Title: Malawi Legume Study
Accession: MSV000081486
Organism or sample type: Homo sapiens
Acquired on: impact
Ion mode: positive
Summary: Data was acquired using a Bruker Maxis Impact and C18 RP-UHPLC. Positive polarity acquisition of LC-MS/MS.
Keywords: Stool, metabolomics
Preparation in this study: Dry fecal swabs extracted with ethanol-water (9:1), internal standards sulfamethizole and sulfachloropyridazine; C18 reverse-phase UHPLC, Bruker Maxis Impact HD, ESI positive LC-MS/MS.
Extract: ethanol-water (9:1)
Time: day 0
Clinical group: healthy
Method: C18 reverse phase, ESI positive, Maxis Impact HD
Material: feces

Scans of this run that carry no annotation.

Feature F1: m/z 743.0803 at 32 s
122.0593; 195 / 167.0941; 97 / 305.9540; 78 / 346.1541; 75 / 382.4413; 78 / 396.9001; 84 / 465.8673; 101 / 468.1797; 78 / 487.0134; 75 / 503.0619; 107 / 509.0536; 78 / 554.0490; 94 / 581.1555; 81 / 610.1251; 97 / 619.9360; 94 / 624.0802; 81 / 626.0724; 94 / 644.0079; 999 / 645.0117; 84 / 649.5605; 94 / 706.0219; 107 / 713.8664; 94

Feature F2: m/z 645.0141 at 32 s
215.0055; 561 / 228.8844; 438 / 232.0481; 473 / 272.8952; 473 / 282.9861; 543 / 359.2560; 596 / 359.9346; 561 / 359.9845; 491 / 377.4507; 438 / 415.8960; 561 / 444.5404; 456 / 447.3965; 596 / 461.4588; 456 / 466.4178; 491 / 484.1883; 596 / 500.9025; 491 / 554.8453; 456 / 563.0695; 631 / 565.0705; 596 / 582.3128; 438 / 643.3434; 806 / 645.0054; 999

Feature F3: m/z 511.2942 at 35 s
85.0480; 112 / 135.0395; 80 / 197.1276; 88 / 221.0811; 91 / 234.0246; 85 / 244.9669; 94 / 265.0563; 94 / 265.0838; 153 / 305.0155; 77 / 309.9583; 85 / 323.0424; 88 / 330.0689; 80 / 357.9125; 85 / 366.1540; 77 / 432.9605; 121 / 433.8500; 82 / 442.1327; 94 / 459.5232; 97 / 476.2460; 141 / 493.2811; 401 / 494.2786; 121 / 511.2912; 999

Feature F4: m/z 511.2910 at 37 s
153.0183; 91 / 201.7592; 76 / 214.1933; 79 / 222.1023; 74 / 229.0124; 74 / 229.2056; 144 / 230.0759; 76 / 238.1384; 74 / 251.0661; 187 / 252.0838; 79 / 256.9086; 74 / 265.0888; 255 / 303.0397; 76 / 357.0515; 85 / 370.1666; 74 / 375.0461; 93 / 391.7015; 79 / 471.0962; 76 / 476.2217; 91 / 476.2622; 150 / 493.2799; 382 / 511.2949; 999

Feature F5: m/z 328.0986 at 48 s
84.0817; 66 / 111.0745; 50 / 139.0130; 66 / 147.0032; 48 / 147.1133; 50 / 149.0146; 50 / 154.0584; 48 / 168.0381; 48 / 185.0502; 64 / 200.9824; 61 / 205.1333; 79 / 222.2489; 66 / 238.0607; 75 / 241.0858; 68 / 269.0680; 52 / 281.9897; 61 / 282.9792; 64 / 283.0279; 54 / 292.0304; 52 / 310.0856; 116 / 316.0557; 73 / 328.0976; 999

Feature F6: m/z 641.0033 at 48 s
278.1680; 293 / 279.0905; 238 / 279.9259; 238 / 296.9900; 257 / 301.0368; 266 / 329.0958; 266 / 337.0993; 367 / 339.1241; 275 / 372.1056; 302 / 378.0238; 202 / 408.2720; 229 / 471.1304; 220 / 471.8981; 312 / 479.0626; 238 / 494.0035; 229 / 521.5078; 211 / 548.1480; 302 / 551.0499; 211 / 581.9989; 385 / 599.9648; 312 / 602.0201; 999 / 641.0068; 513

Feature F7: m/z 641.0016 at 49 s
179.0778; 276 / 288.0131; 200 / 291.1292; 314 / 337.1031; 400 / 351.9559; 257 / 352.0245; 228 / 356.0182; 352 / 360.9492; 333 / 389.0855; 209 / 399.0449; 276 / 414.9407; 228 / 425.9298; 228 / 445.0247; 228 / 493.1572; 238 / 498.1739; 276 / 505.0219; 285 / 532.9533; 228 / 547.2840; 285 / 552.2660; 238 / 602.0264; 999 / 622.0314; 276 / 641.0095; 742

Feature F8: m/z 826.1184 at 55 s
164.9556; 48 / 188.0702; 76 / 203.0544; 111 / 205.0984; 71 / 208.0658; 45 / 234.9198; 51 / 291.9972; 50 / 310.9389; 53 / 345.0064; 65 / 393.3400; 45 / 440.4273; 45 / 455.9836; 50 / 475.8785; 55 / 477.9876; 94 / 478.5032; 50 / 539.9985; 48 / 622.0324; 999 / 623.0372; 195 / 624.0120; 55 / 677.9973; 50 / 743.0510; 46 / 763.6892; 46

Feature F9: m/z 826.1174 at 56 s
146.0625; 50 / 188.0714; 294 / 189.0704; 50 / 203.0405; 70 / 205.0974; 296 / 206.1071; 67 / 227.0858; 54 / 376.1098; 50 / 379.0202; 53 / 386.8957; 48 / 393.9714; 59 / 415.9761; 58 / 443.6849; 53 / 474.7890; 59 / 497.5846; 54 / 540.0092; 174 / 558.0199; 80 / 601.4144; 50 / 622.0338; 999 / 623.0200; 101 / 644.0186; 62 / 681.3505; 46

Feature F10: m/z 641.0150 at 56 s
77.0422; 227 / 137.0725; 257 / 212.9182; 197 / 229.9223; 189 / 269.0046; 189 / 292.9403; 189 / 358.9485; 197 / 359.0179; 212 / 362.7646; 204 / 415.4905; 204 / 453.1308; 280 / 454.0072; 257 / 463.9677; 220 / 486.1018; 182 / 543.2514; 182 / 572.7462; 182 / 579.9334; 182 / 602.0277; 999 / 608.9944; 227 / 622.0181; 227 / 624.2143; 235 / 632.7839; 257

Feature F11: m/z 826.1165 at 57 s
186.9638; 81 / 188.0693; 182 / 203.0548; 149 / 205.0982; 270 / 206.0998; 115 / 212.9074; 55 / 270.9171; 44 / 375.0707; 41 / 376.0412; 50 / 408.8729; 43 / 416.9775; 41 / 497.9279; 67 / 538.9579; 49 / 540.0104; 98 / 558.0193; 56 / 593.5442; 64 / 602.0186; 49 / 617.5421; 59 / 622.0279; 999 / 623.0202; 87 / 644.0029; 55 / 747.0403; 47

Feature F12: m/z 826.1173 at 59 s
144.0806; 78 / 146.0583; 76 / 188.0707; 177 / 205.0980; 182 / 206.1007; 58 / 247.9345; 56 / 254.9346; 61 / 288.9166; 63 / 340.9198; 60 / 349.9442; 54 / 429.9023; 69 / 475.9882; 99 / 504.0980; 51 / 510.8606; 54 / 540.0018; 141 / 558.0203; 58 / 570.0969; 65 / 620.0371; 51 / 622.0306; 999 / 623.0443; 112 / 628.9838; 51 / 815.9593; 56

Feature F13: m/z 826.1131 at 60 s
130.0260; 56 / 159.0961; 73 / 188.0718; 121 / 205.0953; 291 / 212.0517; 80 / 245.9357; 107 / 269.9256; 85 / 271.9360; 68 / 309.0559; 63 / 331.9469; 58 / 430.0200; 65 / 477.9793; 80 / 537.8108; 61 / 539.9989; 58 / 542.9834; 73 / 602.0240; 92 / 611.8910; 65 / 621.9335; 65 / 622.0301; 999 / 623.0277; 61 / 644.0163; 78 / 697.3005; 61

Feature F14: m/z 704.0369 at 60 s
84.9119; 84 / 235.0131; 105 / 277.9846; 84 / 294.9041; 80 / 385.0674; 133 / 387.9875; 80 / 390.0249; 118 / 398.0191; 84 / 466.1252; 99 / 479.4814; 77 / 535.8228; 80 / 559.0026; 74 / 560.5801; 99 / 567.5280; 96 / 572.9497; 130 / 582.0316; 93 / 599.9490; 77 / 602.0223; 90 / 627.2230; 77 / 634.9754; 99 / 644.0049; 999 / 645.0159; 102

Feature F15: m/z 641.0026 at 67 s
145.1029; 169 / 149.0603; 207 / 211.0250; 300 / 238.0513; 230 / 243.9874; 177 / 295.2088; 215 / 331.1135; 254 / 337.0488; 192 / 350.9572; 184 / 373.9565; 200 / 375.2567; 207 / 383.0179; 169 / 468.8855; 177 / 479.0773; 200 / 479.9944; 215 / 498.2679; 269 / 562.0110; 377 / 571.0032; 184 / 593.0906; 207 / 600.1609; 200 / 622.0374; 269 / 640.9993; 999

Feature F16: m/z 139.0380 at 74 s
83.0819; 82 / 95.0503; 122 / 96.0788; 57 / 111.0010; 84 / 111.0333; 49 / 116.0065; 87 / 121.0274; 128 / 122.0167; 87 / 127.0112; 73 / 128.0046; 76 / 139.0383; 999

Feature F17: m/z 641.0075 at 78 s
190.9684; 176 / 196.9867; 211 / 210.0523; 232 / 231.1430; 162 / 245.9422; 155 / 267.9892; 204 / 268.9927; 225 / 303.8659; 176 / 303.9459; 169 / 319.6644; 204 / 330.9856; 190 / 351.9627; 155 / 377.0832; 169 / 439.9817; 176 / 458.0168; 197 / 483.0637; 162 / 538.3347; 204 / 582.0237; 239 / 601.9712; 302 / 602.0211; 999 / 603.0190; 289 / 622.0457; 211

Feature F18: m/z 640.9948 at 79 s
227.9706; 314 / 311.9505; 153 / 314.8699; 197 / 317.1685; 146 / 385.1688; 175 / 393.9663; 270 / 414.9675; 255 / 450.5048; 211 / 470.0090; 175 / 472.8545; 233 / 475.9970; 168 / 477.9797; 357 / 500.1667; 182 / 502.1312; 211 / 567.8173; 190 / 573.1640; 204 / 602.0181; 999 / 603.0257; 175 / 637.3815; 153 / 637.9836; 255 / 638.3345; 160 / 641.0024; 802

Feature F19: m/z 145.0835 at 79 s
104.0449; 864 / 116.0571; 837 / 117.0625; 810 / 122.0201; 972 / 124.0192; 729 / 127.0382; 999 / 135.0060; 567 / 143.0714; 702 / 145.0852; 729

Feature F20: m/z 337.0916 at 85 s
86.0994; 99 / 104.0452; 86 / 123.0456; 121 / 141.0938; 86 / 142.0488; 104 / 149.0559; 99 / 152.0755; 112 / 183.1193; 147 / 203.1423; 117 / 206.0276; 91 / 206.1167; 999 / 248.1190; 208 / 257.0355; 117 / 262.9314; 91 / 272.0227; 108 / 313.1974; 95 / 317.2715; 156 / 325.0718; 112 / 327.6999; 121 / 329.2067; 95 / 332.1902; 138 / 333.0058; 121

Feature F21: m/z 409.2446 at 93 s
98.0465; 33 / 98.0594; 98 / 126.0536; 193 / 159.1222; 40 / 162.0607; 64 / 168.1205; 36 / 195.1169; 93 / 206.0838; 36 / 215.1384; 339 / 216.1429; 53 / 228.1235; 35 / 230.0440; 101 / 264.0028; 32 / 282.0329; 128 / 300.0335; 61 / 310.1721; 51 / 312.1920; 305 / 318.0717; 42 / 339.2290; 34 / 357.2469; 39 / 390.0182; 38 / 409.2423; 999

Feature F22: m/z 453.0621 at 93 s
129.1234; 87 / 140.0686; 172 / 192.0177; 141 / 192.0362; 99 / 192.0663; 82 / 202.0237; 87 / 208.0609; 133 / 228.0567; 73 / 230.0478; 90 / 239.0246; 121 / 256.0524; 260 / 264.0178; 248 / 273.0244; 240 / 282.0290; 999 / 283.0428; 107 / 301.0413; 73 / 359.0348; 71 / 359.2390; 73 / 361.2442; 76 / 368.1922; 79 / 424.0265; 79 / 453.0618; 903

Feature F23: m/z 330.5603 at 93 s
149.0585; 460 / 157.0154; 87 / 162.0543; 996 / 163.0613; 181 / 175.0038; 76 / 180.0622; 84 / 190.0524; 390 / 192.0340; 102 / 202.0211; 210 / 208.0604; 285 / 209.0281; 79 / 210.0480; 99 / 220.0212; 221 / 222.0352; 117 / 228.0553; 128 / 236.0229; 122 / 238.0367; 207 / 254.0249; 93 / 264.0173; 256 / 273.0285; 87 / 282.0281; 999 / 300.0439; 198

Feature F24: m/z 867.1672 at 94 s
192.0332; 87 / 220.0268; 108 / 246.0049; 253 / 247.0130; 69 / 256.0470; 73 / 264.0169; 347 / 265.0269; 84 / 266.0260; 54 / 282.0291; 542 / 284.0269; 65 / 300.0413; 127 / 453.0598; 999 / 454.0612; 260 / 457.0536; 51 / 471.0704; 294 / 472.0663; 106 / 475.0472; 51 / 531.0298; 54 / 533.6550; 55 / 660.1167; 388 / 661.1275; 63 / 698.0640; 55

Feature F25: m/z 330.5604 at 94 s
149.0582; 123 / 162.0546; 999 / 163.0527; 95 / 169.1203; 42 / 190.0486; 279 / 208.0590; 202 / 210.0497; 71 / 219.0100; 43 / 220.0285; 114 / 228.0538; 71 / 238.0365; 127 / 254.0364; 53 / 256.0488; 85 / 264.0100; 87 / 265.0099; 46 / 282.0281; 558 / 283.0215; 54 / 300.0327; 47 / 312.1471; 40

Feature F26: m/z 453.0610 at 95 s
162.0580; 144 / 162.1171; 88 / 192.0299; 116 / 202.0190; 102 / 208.0296; 116 / 210.0445; 97 / 220.0250; 243 / 228.0499; 110 / 236.0247; 152 / 238.0327; 174 / 246.0025; 77 / 254.0325; 138 / 255.0325; 86 / 256.0487; 171 / 264.0173; 306 / 265.9879; 83 / 282.0284; 999 / 300.0425; 138 / 307.9571; 86 / 370.0154; 80 / 435.1768; 80 / 453.0581; 979

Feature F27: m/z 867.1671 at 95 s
220.0262; 45 / 238.0416; 48 / 246.0111; 69 / 256.0507; 70 / 264.0162; 207 / 282.0271; 519 / 283.0267; 76 / 300.0168; 43 / 300.0395; 63 / 453.0636; 999 / 454.0605; 157 / 455.0546; 44 / 455.0813; 52 / 471.0689; 408 / 472.0562; 66 / 475.0848; 40 / 660.1155; 307 / 661.1217; 139 / 698.0600; 50 / 699.0531; 54

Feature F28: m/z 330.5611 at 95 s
148.0342; 67 / 149.0252; 50 / 149.0590; 175 / 162.0551; 999 / 163.0577; 96 / 190.0494; 220 / 191.0523; 50 / 200.0052; 59 / 208.0617; 138 / 210.0421; 63 / 220.0275; 189 / 228.0529; 72 / 238.0402; 87 / 256.0506; 93 / 263.1064; 59 / 264.0181; 119 / 282.0288; 720 / 283.0365; 66 / 283.1697; 72 / 300.0406; 149 / 301.0401; 55 / 304.9942; 55

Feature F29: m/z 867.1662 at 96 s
199.1624; 44 / 202.0195; 66 / 230.0414; 44 / 246.0091; 58 / 249.0729; 48 / 256.0411; 43 / 264.0204; 140 / 282.0285; 520 / 300.0435; 42 / 301.0428; 40 / 453.0635; 999 / 454.0527; 60 / 471.0730; 471 / 472.0724; 98 / 475.0389; 55 / 483.0207; 42 / 494.1033; 46 / 660.1102; 423 / 661.1208; 161

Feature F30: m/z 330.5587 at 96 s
148.9232; 103 / 149.0598; 265 / 162.0537; 999 / 163.0551; 107 / 172.0042; 103 / 190.0519; 142 / 192.0368; 162 / 202.0141; 77 / 205.0347; 79 / 208.0252; 160 / 208.0637; 145 / 210.0434; 145 / 220.0261; 228 / 236.0250; 96 / 238.0420; 267 / 254.0480; 77 / 256.0515; 90 / 263.9854; 99 / 264.0192; 184 / 282.0240; 357 / 287.9988; 75 / 300.0330; 103

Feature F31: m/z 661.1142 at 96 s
162.0534; 93 / 202.0181; 74 / 208.0612; 63 / 220.0275; 103 / 221.0309; 50 / 228.0509; 80 / 238.0338; 70 / 239.0413; 63 / 246.0079; 61 / 247.0161; 50 / 256.0476; 125 / 264.0174; 166 / 273.0221; 122 / 282.0278; 572 / 283.0337; 75 / 300.0408; 108 / 453.0616; 999 / 454.0649; 181 / 471.0677; 216 / 472.0208; 48 / 472.0723; 104 / 505.0314; 50

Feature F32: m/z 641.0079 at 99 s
204.0867; 330 / 327.2136; 308 / 348.1559; 266 / 354.1846; 266 / 359.0392; 287 / 450.9571; 340 / 454.0587; 298 / 470.0479; 425 / 472.0312; 383 / 480.0272; 584 / 499.1828; 319 / 505.0280; 266 / 509.0186; 276 / 515.0867; 500 / 530.8685; 276 / 542.0045; 308 / 552.1129; 340 / 556.4792; 266 / 582.0122; 425 / 599.1267; 255 / 602.0114; 404 / 641.0140; 999

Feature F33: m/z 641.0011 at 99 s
213.9614; 245 / 352.0789; 326 / 369.9997; 296 / 414.0531; 285 / 415.9848; 255 / 445.9660; 285 / 467.0171; 296 / 480.0107; 336 / 482.5461; 285 / 485.5562; 438 / 490.9405; 265 / 512.1634; 296 / 525.3617; 306 / 542.5807; 275 / 568.5059; 326 / 578.0450; 306 / 578.9933; 367 / 598.4013; 326 / 602.0154; 999 / 602.0600; 398 / 603.0255; 347 / 640.9978; 510

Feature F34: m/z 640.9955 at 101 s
221.0968; 367 / 232.9381; 367 / 246.9267; 470 / 283.3540; 382 / 307.9955; 367 / 308.7145; 397 / 330.0080; 426 / 393.9713; 338 / 453.0632; 382 / 455.9851; 338 / 461.0101; 382 / 486.8226; 470 / 488.9911; 353 / 542.5121; 514 / 558.5319; 382 / 563.0219; 529 / 581.9914; 353 / 602.0259; 999 / 609.9929; 367 / 610.1161; 455 / 637.9749; 367 / 640.9987; 485

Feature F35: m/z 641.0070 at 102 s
125.9948; 152 / 168.9714; 141 / 185.9472; 158 / 242.8001; 277 / 251.1312; 135 / 286.0035; 147 / 296.8893; 124 / 320.9667; 124 / 324.8617; 158 / 324.8930; 124 / 331.9640; 152 / 333.8811; 175 / 336.2632; 130 / 344.3176; 158 / 428.1991; 147 / 449.0865; 135 / 519.9945; 254 / 602.0256; 339 / 603.0372; 271 / 610.5575; 169 / 621.9598; 192 / 640.9994; 999

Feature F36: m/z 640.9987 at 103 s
138.0559; 242 / 185.9472; 218 / 204.9724; 218 / 228.9200; 322 / 238.9762; 210 / 308.7312; 250 / 309.0270; 234 / 339.0168; 193 / 344.1233; 218 / 353.9036; 266 / 393.9691; 226 / 451.9890; 218 / 460.8535; 242 / 469.2257; 218 / 522.9138; 250 / 541.9973; 234 / 542.1076; 242 / 562.0045; 290 / 596.2949; 201 / 602.0276; 733 / 603.0169; 218 / 641.0011; 999

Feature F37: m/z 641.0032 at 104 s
174.9944; 390 / 228.9729; 305 / 243.9050; 353 / 245.9157; 390 / 303.8472; 305 / 312.1829; 414 / 365.0342; 475 / 381.0524; 329 / 393.9805; 366 / 439.9496; 317 / 483.2878; 439 / 493.2663; 390 / 521.9870; 329 / 542.1016; 426 / 558.9617; 341 / 589.6227; 317 / 602.0566; 378 / 602.2307; 317 / 602.9928; 451 / 622.0326; 646 / 637.9745; 426 / 641.0032; 999

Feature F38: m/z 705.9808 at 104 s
88.0771; 96 / 311.9449; 96 / 393.0351; 83 / 397.8419; 79 / 411.7137; 139 / 415.3155; 129 / 454.7138; 99 / 461.0579; 103 / 471.9362; 79 / 502.3371; 93 / 513.0146; 83 / 533.0367; 103 / 544.3836; 83 / 563.5156; 89 / 582.0063; 119 / 602.0011; 215 / 644.0215; 999 / 655.4803; 109 / 660.3224; 93 / 676.8923; 106 / 678.5260; 86 / 705.9794; 374

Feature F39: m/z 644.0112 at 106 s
226.0286; 23 / 230.0728; 20 / 245.9207; 16 / 269.9382; 23 / 295.9800; 26 / 311.9836; 20 / 357.2360; 26 / 366.9952; 18 / 371.9718; 26 / 418.4706; 22 / 439.9378; 23 / 450.4830; 18 / 476.1295; 20 / 512.1623; 31 / 517.9951; 19 / 541.9919; 18 / 582.0177; 16 / 602.0209; 99 / 603.1961; 19 / 640.9885; 128 / 641.4838; 25 / 644.0082; 999

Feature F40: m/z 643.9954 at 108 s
105.0364; 386 / 187.9369; 341 / 246.9520; 375 / 263.0051; 284 / 267.0061; 431 / 267.0335; 375 / 277.9149; 363 / 285.9504; 363 / 314.0623; 341 / 314.9681; 284 / 332.9639; 386 / 340.2220; 284 / 345.2208; 511 / 359.8249; 375 / 399.6505; 375 / 466.9398; 375 / 481.9047; 295 / 592.2582; 329 / 602.0270; 670 / 625.8931; 341 / 640.9913; 999 / 641.5078; 726

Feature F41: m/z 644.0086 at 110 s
225.1198; 27 / 254.9222; 18 / 275.1387; 18 / 296.1911; 18 / 305.1443; 20 / 357.0696; 21 / 370.1541; 23 / 397.9156; 21 / 455.1275; 19 / 489.1931; 21 / 550.8863; 20 / 562.0102; 29 / 591.4290; 26 / 602.0195; 69 / 603.0237; 44 / 609.0616; 19 / 622.0405; 19 / 630.1189; 33 / 641.0070; 152 / 641.5128; 34 / 642.0715; 46 / 644.0119; 999

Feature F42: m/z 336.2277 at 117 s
95.0838; 101 / 107.0502; 101 / 120.0821; 112 / 128.9953; 108 / 129.1049; 108 / 143.1154; 133 / 159.9992; 94 / 171.1531; 188 / 206.1159; 613 / 221.0208; 162 / 240.9380; 119 / 282.1048; 133 / 288.0620; 151 / 302.9511; 112 / 305.2204; 105 / 312.9706; 112 / 316.1375; 141 / 319.2100; 357 / 320.1177; 97 / 324.1079; 105 / 331.2121; 231 / 336.2261; 999

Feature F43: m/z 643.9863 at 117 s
168.0649; 276 / 250.0779; 319 / 271.9389; 287 / 288.9284; 255 / 307.8841; 404 / 394.9720; 255 / 409.2550; 457 / 430.9110; 255 / 447.1246; 276 / 455.9877; 808 / 461.0874; 276 / 531.1923; 298 / 532.6831; 298 / 541.0472; 330 / 582.0204; 330 / 583.9718; 276 / 587.9971; 319 / 602.0161; 744 / 637.9856; 372 / 641.0009; 999 / 641.4863; 425 / 642.3792; 287

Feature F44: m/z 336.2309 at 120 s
135.1126; 93 / 165.1062; 89 / 174.1157; 108 / 180.0567; 108 / 188.1517; 100 / 195.1224; 108 / 197.1600; 123 / 206.1204; 413 / 216.0000; 100 / 229.0816; 96 / 237.0266; 96 / 244.1332; 93 / 260.0241; 89 / 294.9085; 112 / 295.1581; 120 / 297.0267; 93 / 298.1554; 135 / 308.0584; 96 / 319.2003; 509 / 331.2166; 93 / 334.1499; 108 / 336.2265; 999

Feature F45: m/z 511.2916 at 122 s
118.0836; 106 / 129.1392; 122 / 146.0248; 61 / 170.0651; 94 / 243.9379; 59 / 246.0067; 55 / 248.0001; 57 / 267.0636; 84 / 271.0631; 67 / 279.0357; 55 / 292.1368; 59 / 325.1088; 57 / 329.1618; 57 / 339.2275; 84 / 381.2828; 67 / 418.0826; 61 / 437.1414; 55 / 437.2109; 73 / 449.0401; 57 / 494.2673; 98 / 495.1968; 57 / 511.2908; 999

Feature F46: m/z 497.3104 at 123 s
107.0527; 38 / 113.1190; 38 / 129.1436; 52 / 147.0454; 63 / 148.0487; 38 / 197.0148; 40 / 204.1076; 114 / 213.1189; 51 / 213.1745; 40 / 275.1740; 56 / 277.1607; 41 / 303.1639; 68 / 304.1754; 90 / 317.2080; 42 / 362.2486; 45 / 363.0145; 51 / 374.4402; 40 / 377.2489; 80 / 412.0233; 40 / 495.1805; 44 / 495.3030; 254 / 497.3097; 999

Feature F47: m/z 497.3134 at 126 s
129.1366; 196 / 147.0442; 140 / 155.1190; 119 / 204.0997; 99 / 206.1091; 112 / 291.7615; 59 / 303.1740; 127 / 351.2690; 95 / 360.2224; 59 / 362.9602; 70 / 377.2554; 163 / 377.3183; 77 / 378.2614; 68 / 392.7336; 61 / 418.2556; 86 / 420.8307; 61 / 442.4721; 59 / 457.7054; 72 / 494.2581; 68 / 495.2943; 255 / 495.4343; 64 / 497.3137; 999

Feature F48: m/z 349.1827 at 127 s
111.0758; 137 / 112.9242; 75 / 114.0959; 113 / 147.0479; 99 / 149.0601; 103 / 153.0187; 86 / 178.9723; 86 / 183.0490; 96 / 200.0869; 89 / 228.9248; 82 / 229.0830; 86 / 241.0433; 96 / 254.9942; 89 / 267.0374; 92 / 270.0248; 79 / 277.0842; 86 / 301.1395; 89 / 301.7097; 103 / 305.2027; 106 / 329.0410; 116 / 336.1354; 79 / 349.1807; 999

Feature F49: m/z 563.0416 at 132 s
156.0127; 152 / 161.0139; 58 / 206.1244; 68 / 211.1417; 59 / 224.1003; 58 / 245.0285; 78 / 271.0312; 202 / 291.0914; 58 / 292.9796; 106 / 293.0164; 999 / 294.0084; 94 / 295.0035; 80 / 311.0239; 58 / 323.0863; 91 / 386.0968; 66 / 407.1732; 56 / 428.6992; 78 / 439.1757; 56 / 440.1834; 70 / 465.1811; 56 / 535.1403; 58 / 537.5363; 58

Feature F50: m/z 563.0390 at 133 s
156.0124; 88 / 271.0286; 107 / 293.0134; 999 / 293.1791; 41 / 294.0142; 151 / 311.0248; 79 / 539.9995; 40

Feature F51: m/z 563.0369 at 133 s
271.0312; 118 / 293.0132; 999 / 294.0167; 107 / 295.0081; 86 / 311.0230; 60

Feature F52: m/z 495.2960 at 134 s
129.1379; 163 / 147.0415; 195 / 148.0457; 49 / 155.1174; 157 / 169.1308; 62 / 203.1183; 93 / 204.1035; 87 / 205.1086; 47 / 206.1147; 119 / 214.1928; 67 / 223.0992; 42 / 229.1855; 64 / 275.1781; 202 / 277.1867; 49 / 349.2460; 56 / 349.6584; 43 / 350.2616; 60 / 360.2236; 43 / 371.1934; 49 / 375.2321; 71 / 376.2448; 108 / 495.2938; 999

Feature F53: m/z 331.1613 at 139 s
86.0989; 35 / 105.0313; 46 / 108.0499; 35 / 110.0722; 28 / 117.0776; 32 / 141.0324; 31 / 149.0603; 103 / 160.9783; 40 / 173.1345; 34 / 203.1442; 29 / 206.1143; 37 / 209.1320; 62 / 213.1626; 33 / 214.1690; 31 / 223.1337; 43 / 247.0214; 31 / 257.0656; 36 / 266.9670; 35 / 300.0229; 31 / 306.9424; 32 / 313.0715; 34 / 331.1601; 999

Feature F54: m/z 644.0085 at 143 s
133.0670; 57 / 168.0667; 55 / 241.0577; 60 / 282.9111; 64 / 309.9511; 69 / 378.9941; 64 / 432.9891; 55 / 435.9969; 110 / 457.7144; 78 / 483.5432; 78 / 496.3058; 57 / 519.1268; 103 / 537.1252; 60 / 563.8406; 62 / 574.1624; 57 / 619.6937; 64 / 622.0250; 99 / 632.5779; 73 / 639.1708; 66 / 641.0072; 108 / 641.5168; 80 / 644.0117; 999

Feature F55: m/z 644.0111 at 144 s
204.0907; 85 / 219.0542; 63 / 230.8764; 95 / 246.9808; 72 / 262.0376; 77 / 328.0040; 90 / 333.1202; 79 / 345.0933; 77 / 363.9974; 74 / 421.4959; 79 / 461.1635; 74 / 466.2188; 65 / 489.7051; 70 / 499.9869; 81 / 520.0031; 108 / 522.5769; 70 / 549.7142; 63 / 554.5197; 72 / 601.8827; 79 / 602.0201; 268 / 640.9949; 380 / 644.0139; 999

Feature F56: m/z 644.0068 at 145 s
121.0273; 44 / 161.0139; 55 / 170.0246; 60 / 186.1189; 46 / 207.0741; 44 / 311.9468; 44 / 377.0441; 47 / 393.9653; 86 / 412.9868; 60 / 416.1155; 44 / 426.1679; 66 / 432.2033; 58 / 494.0650; 51 / 548.1837; 47 / 598.9173; 47 / 602.0411; 71 / 603.0286; 60 / 637.9362; 53 / 640.9453; 86 / 641.0058; 157 / 641.5052; 51 / 644.0090; 999

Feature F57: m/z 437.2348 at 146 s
98.0421; 38 / 126.0542; 96 / 129.0910; 36 / 133.9732; 43 / 143.1166; 36 / 162.0999; 55 / 169.0735; 36 / 252.0920; 39 / 256.0140; 40 / 275.1169; 46 / 278.0356; 38 / 281.1014; 39 / 294.1038; 44 / 295.1018; 48 / 297.0974; 43 / 311.9462; 42 / 349.0697; 43 / 352.1613; 62 / 373.0070; 39 / 395.1155; 42 / 423.2247; 91 / 437.2394; 999

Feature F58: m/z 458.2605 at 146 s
107.0491; 113 / 123.0455; 132 / 135.0448; 61 / 146.0263; 56 / 149.0164; 56 / 165.0503; 61 / 191.0286; 69 / 191.9254; 67 / 206.1196; 478 / 207.1254; 56 / 222.1161; 312 / 236.1295; 58 / 277.1951; 153 / 294.2138; 211 / 348.1679; 75 / 400.9049; 75 / 410.1116; 63 / 421.6791; 61 / 438.1883; 63 / 456.2482; 144 / 456.6733; 219 / 458.2638; 999

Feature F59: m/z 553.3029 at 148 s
129.1004; 57 / 143.0762; 59 / 146.0617; 67 / 147.0429; 73 / 155.1152; 61 / 171.1497; 105 / 207.1994; 67 / 223.1641; 61 / 266.0864; 57 / 267.0626; 80 / 277.0981; 61 / 337.1067; 86 / 366.1346; 57 / 420.4269; 77 / 421.2109; 71 / 437.1947; 172 / 438.2827; 65 / 474.6882; 71 / 493.2765; 73 / 499.2401; 63 / 550.7551; 59 / 553.3041; 999

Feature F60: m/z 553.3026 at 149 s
100.0771; 232 / 171.1461; 67 / 178.0894; 55 / 195.1190; 68 / 197.0636; 48 / 227.2213; 51 / 245.2267; 73 / 285.0786; 65 / 337.1019; 53 / 366.1354; 56 / 372.0163; 55 / 372.2817; 55 / 384.1634; 51 / 388.9387; 61 / 389.9710; 48 / 397.1372; 53 / 423.1990; 50 / 427.1197; 48 / 432.9142; 55 / 437.1857; 70 / 507.2205; 51 / 553.3033; 999

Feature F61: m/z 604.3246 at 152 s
150.0894; 110 / 180.1038; 220 / 198.1115; 96 / 206.1163; 723 / 207.1192; 122 / 216.1251; 122 / 234.1354; 92 / 275.1762; 232 / 313.0392; 100 / 384.2244; 104 / 442.2773; 92 / 443.2718; 100 / 520.2796; 198 / 521.2842; 148 / 533.2820; 132 / 550.2892; 400 / 553.5637; 114 / 568.3005; 114 / 586.3151; 138 / 587.3138; 130 / 602.3066; 180 / 604.3262; 999

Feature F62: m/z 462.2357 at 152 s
89.0603; 55 / 126.0550; 81 / 127.0874; 51 / 134.9785; 49 / 196.1420; 64 / 241.1414; 62 / 252.1330; 55 / 255.0113; 57 / 265.0186; 53 / 271.9576; 49 / 287.1628; 60 / 297.1243; 53 / 301.1285; 57 / 347.1185; 53 / 350.0021; 51 / 365.0949; 121 / 365.6560; 70 / 407.0288; 51 / 415.2162; 58 / 441.4969; 75 / 446.7305; 62 / 462.2333; 999

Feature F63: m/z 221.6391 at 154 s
107.0488; 999 / 108.0529; 75 / 121.0670; 90 / 147.0446; 75 / 149.0597; 49 / 206.1165; 412
